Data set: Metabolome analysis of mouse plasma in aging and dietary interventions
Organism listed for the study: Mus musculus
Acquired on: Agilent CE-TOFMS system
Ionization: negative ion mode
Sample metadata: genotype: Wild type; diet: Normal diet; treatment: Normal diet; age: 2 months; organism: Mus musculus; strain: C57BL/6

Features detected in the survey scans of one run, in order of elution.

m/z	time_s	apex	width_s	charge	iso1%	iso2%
61.122	1534	2.7e3	11	-	-	-
91.036	1534	2.2e3	11	-	-	-
123.994	1534	1.8e3	7	-	-	-
118.927	1534	1.8e3	5	-	-	-
120.307	1535	5.1e3	7	-	-	-
94.015	1535	4.4e3	69	-	-	-
58.665	1535	4.0e3	5	-	-	-
121.541	1535	1.8e3	7	-	-	-
59.950	1536	7.3e3	4	-	-	-
61.673	1536	1.6e3	3	-	-	-
120.173	1537	7.2e3	11	-	-	-
58.946	1537	4.6e3	7	-	-	-
58.714	1537	4.0e3	3	-	-	-
119.516	1538	1.7e4	6	-	-	-
60.817	1538	2.8e3	3	-	-	-
61.309	1538	2.2e3	5	-	-	-
121.355	1538	2.0e3	6	-	-	-
61.788	1540	1.6e3	5	-	-	-
59.979	1540	1.6e4	15	-	-	-
92.191	1540	4.5e3	7	-	-	-
60.781	1540	2.9e3	8	-	-	-
124.040	1540	1.8e3	7	-	-	-
60.121	1541	8.9e3	10	-	-	-
194.984	1541	2.0e3	5	-	-	-
119.988	1542	6.0e3	9	-	-	-
60.293	1542	5.3e3	7	-	-	-
134.044	1542	3.1e3	31	-	-	-
61.674	1542	1.6e3	7	-	-	-
60.166	1542	6.8e3	29	-	-	-
120.613	1542	3.2e3	5	-	-	-
118.217	1542	2.2e3	7	-	-	-
92.549	1542	1.8e3	7	-	-	-
118.927	1543	1.6e3	5	-	-	-
60.184	1544	6.5e3	9	-	-	-
120.588	1544	3.5e3	6	-	-	-
60.845	1544	2.9e3	11	-	-	-
61.208	1544	2.3e3	5	-	-	-
60.899	1544	2.6e3	5	-	-	-
92.133	1546	9.5e3	7	-	-	-
58.914	1546	4.1e3	5	-	-	-
60.609	1547	3.5e3	5	-	-	-
60.790	1547	2.9e3	7	-	-	-
61.117	1547	2.7e3	7	-	-	-
118.781	1547	1.8e3	5	-	-	-
118.255	1548	2.3e3	3	-	-	-
144.996	1548	1.9e3	90	-	-	-
121.278	1549	2.2e3	6	-	-	-
60.509	1550	4.1e3	7	-	-	-
60.836	1550	2.9e3	6	-	-	-
60.881	1550	2.6e3	7	-	-	-
58.669	1551	4.1e3	3	-	-	-
96.973	1551	1.7e3	19	-	-	-
59.540	1552	1.9e4	5	-	-	-
59.983	1552	1.6e4	19	-	-	-
60.383	1552	4.7e3	5	-	-	-
194.984	1552	2.1e3	6	-	-	-
60.446	1554	4.2e3	8	-	-	-
62.028	1554	2.5e3	6	-	-	-
61.254	1554	2.2e3	5	-	-	-
58.647	1554	4.0e3	4	-	-	-
118.958	1554	1.6e3	5	-	-	-
60.998	1556	2.0e4	67	-	-	-
92.133	1556	9.6e3	11	-	-	-
58.816	1556	4.5e3	3	-	-	-
60.473	1556	4.2e3	11	-	-	-
92.269	1556	3.3e3	9	-	-	-
120.984	1557	2.4e3	19	-	-	-
61.327	1558	2.0e3	5	-	-	-
118.933	1558	1.8e3	5	-	-	-
61.692	1558	1.6e3	13	-	-	-
119.561	1559	1.5e4	6	-	-	-
121.278	1559	2.0e3	5	-	-	-
60.184	1560	6.7e3	9	-	-	-
60.238	1560	6.0e3	5	-	-	-
120.325	1560	5.1e3	5	-	-	-
61.317	1560	2.0e3	5	-	-	-
123.989	1560	1.9e3	7	-	-	-
92.526	1560	1.8e3	7	-	-	-
119.988	1561	6.5e3	3	-	-	-
120.173	1562	7.3e3	5	-	-	-
121.740	1562	1.6e3	7	-	-	-
120.575	1562	3.5e3	5	-	-	-
77.022	1564	2.2e3	14	-	-	-
119.746	1564	9.6e3	5	-	-	-
119.975	1566	6.5e3	6	-	-	-
59.743	1566	1.1e4	5	-	-	-
92.314	1566	3.1e3	11	-	-	-
92.336	1568	2.9e3	4	-	-	-
194.989	1568	2.0e3	17	-	-	-
118.400	1568	1.9e3	7	-	-	-
118.958	1568	1.7e3	7	-	-	-
60.958	1568	2.4e3	7	-	-	-
119.720	1569	1.1e4	11	-	-	-
121.432	1570	1.8e3	5	-	-	-
121.759	1570	1.6e3	5	-	-	-
61.290	1571	2.1e3	7	-	-	-
61.445	1571	1.9e3	5	-	-	-
122.042	1573	2.7e3	7	-	-	-
58.972	1574	4.5e3	9	-	-	-
58.941	1574	4.4e3	3	-	-	-
61.336	1574	1.9e3	5	-	-	-
119.516	1574	1.8e4	20	-	-	-
60.184	1574	6.6e3	24	-	-	-
118.514	1574	2.0e3	6	-	-	-
121.201	1575	2.3e3	7	-	-	-
123.993	1575	1.8e3	12	-	-	-
60.121	1576	8.7e3	5	-	-	-
121.304	1576	2.1e3	5	-	-	-
682.023	1576	1.9e3	42	-	-	-
60.537	1577	3.7e3	7	-	-	-
60.437	1578	4.4e3	5	-	-	-
118.293	1578	2.0e3	5	-	-	-
144.991	1578	1.9e3	15	-	-	-
59.760	1578	1.1e4	5	-	-	-
61.090	1578	3.1e3	9	-	-	-
60.745	1578	3.0e3	3	-	-	-
60.613	1579	3.5e3	5	-	-	-
92.403	1580	2.4e3	8	-	-	-
62.024	1580	2.4e3	5	-	-	-
120.715	1581	3.1e3	5	-	-	-
60.840	1581	2.7e3	5	-	-	-
61.135	1581	2.5e3	7	-	-	-
124.035	1581	1.7e3	5	-	-	-
60.582	1582	3.6e3	5	-	-	-
123.989	1582	1.8e3	9	-	-	-
194.984	1582	1.9e3	8	-	-	-
61.532	1583	1.7e3	5	-	-	-
60.319	1584	5.3e3	5	-	-	-
92.426	1584	2.5e3	7	-	-	-
106.025	1584	1.9e3	3	-	-	-
92.191	1584	4.6e3	7	-	-	-
92.291	1584	3.2e3	10	-	-	-
60.817	1584	2.8e3	7	-	-	-
60.166	1585	7.0e3	21	-	-	-
60.709	1585	3.2e3	9	-	-	-
60.836	1585	2.8e3	4	-	-	-
118.812	1585	1.7e3	5	-	-	-
682.022	1586	1.7e3	35	-	-	-
61.673	1586	1.5e3	6	-	-	-
96.969	1586	1.6e3	6	-	-	-
121.137	1587	2.8e3	5	-	-	-
121.566	1587	1.8e3	6	-	-	-
119.516	1588	1.7e4	10	-	-	-
121.330	1588	2.0e3	5	-	-	-
60.863	1588	2.8e3	5	-	-	-
118.160	1588	1.9e3	5	-	-	-
61.112	1589	3.0e3	5	-	-	-
61.381	1589	1.9e3	7	-	-	-
61.509	1589	1.8e3	3	-	-	-
59.983	1590	1.5e4	25	-	-	-
92.133	1590	1.0e4	8	-	-	-
92.162	1590	5.3e3	5	-	-	-
60.745	1590	3.1e3	4	-	-	-
118.616	1590	1.9e3	4	-	-	-
60.093	1590	1.1e4	136	-	-	-
58.579	1590	3.7e3	3	-	-	-
60.320	1591	5.2e3	7	-	-	-
61.190	1592	2.4e3	3	-	-	-
121.817	1592	1.6e3	5	-	-	-
118.381	1593	1.9e3	3	-	-	-
94.991	1593	1.6e3	20	-	-	-
60.166	1594	7.2e3	9	-	-	-
60.392	1594	4.8e3	5	-	-	-
92.224	1595	3.9e3	5	-	-	-
61.090	1595	3.1e3	15	-	-	-
60.772	1595	3.0e3	4	-	-	-
59.608	1596	1.6e4	4	-	-	-
94.015	1596	4.4e3	84	-	-	-
58.740	1596	4.1e3	5	-	-	-
60.500	1596	4.0e3	5	-	-	-
118.780	1596	1.6e3	4	-	-	-
121.624	1596	1.6e3	7	-	-	-
120.907	1596	2.5e3	6	-	-	-
58.656	1598	3.8e3	4	-	-	-
121.285	1598	2.2e3	5	-	-	-
61.682	1598	1.6e3	3	-	-	-
92.313	1600	3.2e3	3	-	-	-
61.281	1600	2.1e3	4	-	-	-
121.342	1600	2.0e3	7	-	-	-
106.021	1600	1.7e3	13	-	-	-
124.035	1600	1.6e3	11	-	-	-
118.831	1600	1.6e3	7	-	-	-
60.691	1601	3.3e3	5	-	-	-
120.639	1602	3.3e3	4	-	-	-
59.626	1602	1.6e4	9	-	-	-
120.243	1602	5.6e3	6	-	-	-
58.785	1602	4.4e3	7	-	-	-
92.218	1602	4.3e3	5	-	-	-
118.927	1602	1.8e3	11	-	-	-
58.919	1603	3.9e3	7	-	-	-
119.516	1604	1.7e4	6	-	-	-
59.983	1604	1.5e4	11	-	-	-
92.133	1604	1.0e4	14	-	-	-
120.485	1604	4.0e3	4	-	-	-
60.781	1604	3.0e3	4	-	-	-
92.191	1604	4.8e3	10	-	-	-
61.213	1604	2.4e3	7	-	-	-
92.453	1604	2.2e3	5	-	-	-
60.166	1605	7.0e3	7	-	-	-
58.820	1605	4.1e3	5	-	-	-
61.226	1605	2.3e3	7	-	-	-
60.537	1606	4.0e3	5	-	-	-
60.432	1606	4.3e3	6	-	-	-
118.016	1606	1.8e3	10	-	-	-
121.420	1606	1.8e3	5	-	-	-
120.875	1607	2.7e3	7	-	-	-
61.163	1609	2.4e3	5	-	-	-
61.664	1609	1.6e3	7	-	-	-
117.959	1609	1.6e3	7	-	-	-
60.636	1610	3.5e3	6	-	-	-
60.709	1610	3.2e3	5	-	-	-
77.996	1610	3.7e3	11	-	-	-
60.890	1610	2.8e3	3	-	-	-
91.036	1611	1.7e3	11	-	-	-
60.994	1612	1.8e4	7	-	-	-
92.162	1612	5.4e3	10	-	-	-
60.659	1612	3.3e3	7	-	-	-
61.281	1612	2.2e3	7	-	-	-
118.324	1612	1.9e3	4	-	-	-
119.516	1612	1.8e4	9	-	-	-
92.133	1613	1.0e4	11	-	-	-
58.696	1613	4.1e3	6	-	-	-
61.482	1613	1.9e3	5	-	-	-
123.990	1613	1.8e3	9	-	-	-
60.184	1614	6.8e3	25	-	-	-
121.343	1614	1.9e3	5	-	-	-
144.991	1614	1.9e3	5	-	-	-
121.477	1614	1.8e3	5	-	-	-
118.831	1614	1.6e3	5	-	-	-
118.010	1614	1.8e3	8	-	-	-
60.632	1615	3.6e3	5	-	-	-
92.531	1616	1.8e3	5	-	-	-
77.022	1616	1.6e3	9	-	-	-
121.714	1616	1.6e3	7	-	-	-
59.979	1616	1.5e4	3	-	-	-
118.085	1616	2.1e3	6	-	-	-
124.035	1616	1.7e3	6	-	-	-
92.559	1616	1.7e3	5	-	-	-
59.608	1618	1.5e4	5	-	-	-
92.526	1618	1.9e3	5	-	-	-
121.689	1618	1.5e3	10	-	-	-
92.459	1618	2.1e3	7	-	-	-
61.363	1618	2.0e3	6	-	-	-
92.191	1619	4.6e3	6	-	-	-
58.883	1619	4.0e3	10	-	-	-
92.314	1619	3.0e3	5	-	-	-
144.996	1619	1.8e3	5	-	-	-
120.907	1620	2.7e3	5	-	-	-
120.275	1620	5.4e3	5	-	-	-
92.375	1620	2.8e3	5	-	-	-
106.021	1620	1.6e3	31	-	-	-
120.409	1622	4.6e3	7	-	-	-
120.511	1622	3.7e3	6	-	-	-
58.589	1622	3.3e3	7	-	-	-
60.166	1623	7.1e3	13	-	-	-
120.460	1624	4.2e3	5	-	-	-
62.026	1624	2.4e3	7	-	-	-
118.388	1624	2.0e3	6	-	-	-
118.350	1624	2.0e3	3	-	-	-
61.523	1624	1.8e3	7	-	-	-
118.787	1624	1.7e3	4	-	-	-
60.682	1624	3.5e3	5	-	-	-
121.868	1624	1.6e3	6	-	-	-
59.653	1626	1.4e4	4	-	-	-
58.754	1626	4.2e3	6	-	-	-
60.446	1626	4.3e3	6	-	-	-
120.523	1626	3.9e3	5	-	-	-
144.991	1626	2.0e3	15	-	-	-
61.564	1628	1.7e3	7	-	-	-
61.454	1628	1.9e3	6	-	-	-
118.933	1628	1.9e3	5	-	-	-
118.426	1628	1.8e3	3	-	-	-
123.990	1628	1.5e3	8	-	-	-
60.654	1629	3.4e3	7	-	-	-
96.974	1629	1.5e3	40	-	-	-
124.035	1630	1.7e3	15	-	-	-
120.900	1631	2.6e3	7	-	-	-
157.038	1632	3.9e3	13	-	-	-
60.781	1632	2.9e3	5	-	-	-
118.869	1633	1.6e3	4	-	-	-
121.451	1634	1.9e3	4	-	-	-
61.236	1634	2.2e3	5	-	-	-
92.531	1634	1.9e3	6	-	-	-
123.993	1634	1.7e3	13	-	-	-
62.024	1635	2.3e3	5	-	-	-
120.242	1636	5.9e3	5	-	-	-
120.920	1636	2.6e3	7	-	-	-
121.490	1636	1.8e3	3	-	-	-
61.541	1636	1.7e3	3	-	-	-
60.750	1636	2.9e3	5	-	-	-
123.993	1636	1.7e3	13	-	-	-
92.610	1636	1.5e3	7	-	-	-
61.737	1636	1.5e3	10	-	-	-
120.869	1637	2.7e3	7	-	-	-
118.927	1637	1.6e3	7	-	-	-
60.636	1638	3.5e3	7	-	-	-
118.148	1638	2.0e3	7	-	-	-
58.767	1638	4.2e3	11	-	-	-
120.792	1638	2.9e3	7	-	-	-
121.432	1638	1.9e3	9	-	-	-
61.468	1638	1.9e3	8	-	-	-
118.666	1638	1.8e3	5	-	-	-
121.618	1638	1.6e3	4	-	-	-
118.552	1641	1.8e3	4	-	-	-
61.308	1641	2.1e3	6	-	-	-
118.933	1641	1.7e3	11	-	-	-
58.941	1642	4.6e3	9	-	-	-
60.613	1642	3.7e3	5	-	-	-
59.815	1643	9.6e3	7	-	-	-
120.345	1643	4.9e3	9	-	-	-
92.191	1643	4.7e3	11	-	-	-
123.991	1643	2.0e3	26	-	-	-
144.991	1643	1.8e3	19	-	-	-
118.831	1643	1.6e3	6	-	-	-
61.220	1644	2.3e3	5	-	-	-
194.989	1644	2.0e3	29	-	-	-
61.591	1644	1.7e3	5	-	-	-
119.593	1645	1.5e4	6	-	-	-
121.304	1645	2.1e3	7	-	-	-
118.729	1645	1.7e3	9	-	-	-
58.892	1647	4.0e3	5	-	-	-
118.742	1647	1.8e3	8	-	-	-
61.646	1647	1.6e3	5	-	-	-
119.803	1648	9.0e3	7	-	-	-
60.184	1649	6.9e3	18	-	-	-
120.869	1649	2.6e3	3	-	-	-
120.984	1649	2.4e3	3	-	-	-
59.760	1649	1.1e4	4	-	-	-
120.651	1649	3.3e3	5	-	-	-
61.144	1649	2.5e3	10	-	-	-
106.025	1649	1.9e3	11	-	-	-
61.582	1649	1.6e3	6	-	-	-
61.126	1650	2.7e3	5	-	-	-
60.863	1650	2.6e3	5	-	-	-
60.790	1651	2.9e3	9	-	-	-
120.907	1651	2.6e3	5	-	-	-
61.637	1651	1.6e3	6	-	-	-
118.059	1651	1.9e3	6	-	-	-
59.887	1653	8.5e3	5	-	-	-
92.162	1653	5.4e3	9	-	-	-
92.218	1653	4.5e3	7	-	-	-
120.875	1653	2.6e3	5	-	-	-
59.983	1653	1.6e4	43	-	-	-
120.785	1653	2.9e3	5	-	-	-
61.400	1654	1.9e3	7	-	-	-
92.133	1655	9.9e3	19	-	-	-
92.560	1655	1.6e3	5	-	-	-
120.817	1655	2.6e3	6	-	-	-
118.350	1656	1.9e3	7	-	-	-
58.776	1657	4.2e3	6	-	-	-
122.037	1657	2.8e3	5	-	-	-
120.173	1657	7.4e3	23	-	-	-
61.418	1657	1.9e3	3	-	-	-
118.559	1658	1.8e3	5	-	-	-
61.491	1659	1.7e3	5	-	-	-
58.665	1660	4.0e3	6	-	-	-
682.025	1660	1.8e3	25	-	-	-
118.806	1660	1.7e3	4	-	-	-
121.554	1660	1.6e3	6	-	-	-
61.682	1660	1.5e3	5	-	-	-
59.936	1661	7.6e3	5	-	-	-
118.984	1661	1.6e3	4	-	-	-
92.247	1662	3.5e3	6	-	-	-
60.627	1662	3.5e3	12	-	-	-
61.627	1662	1.6e3	7	-	-	-
121.650	1663	1.6e3	6	-	-	-
58.740	1664	4.3e3	5	-	-	-
118.927	1664	1.9e3	7	-	-	-
121.689	1664	1.6e3	9	-	-	-
194.988	1665	2.3e3	8	-	-	-
61.217	1665	2.3e3	6	-	-	-
61.481	1665	1.8e3	4	-	-	-
59.914	1665	7.7e3	5	-	-	-
134.044	1666	3.0e3	90	-	-	-
118.046	1667	1.8e3	7	-	-	-
60.243	1667	5.7e3	5	-	-	-
59.983	1668	1.5e4	9	-	-	-
60.166	1668	6.8e3	9	-	-	-
60.672	1668	3.3e3	7	-	-	-
120.919	1668	2.5e3	6	-	-	-
144.996	1668	1.7e3	5	-	-	-
61.336	1669	2.1e3	7	-	-	-
118.489	1669	1.8e3	6	-	-	-
117.935	1670	1.5e3	5	-	-	-
92.162	1671	5.7e3	8	-	-	-
58.633	1671	3.7e3	7	-	-	-
61.144	1671	2.5e3	13	-	-	-
60.292	1671	5.4e3	7	-	-	-
92.133	1672	1.0e4	10	1	9	-
194.983	1672	1.9e3	9	-	-	-
60.238	1673	5.8e3	6	-	-	-
121.143	1674	2.7e3	6	-	-	-
124.035	1675	1.6e3	11	-	-	-
118.768	1675	1.6e3	7	-	-	-
92.314	1676	3.2e3	7	-	-	-
60.908	1677	2.7e3	7	-	-	-
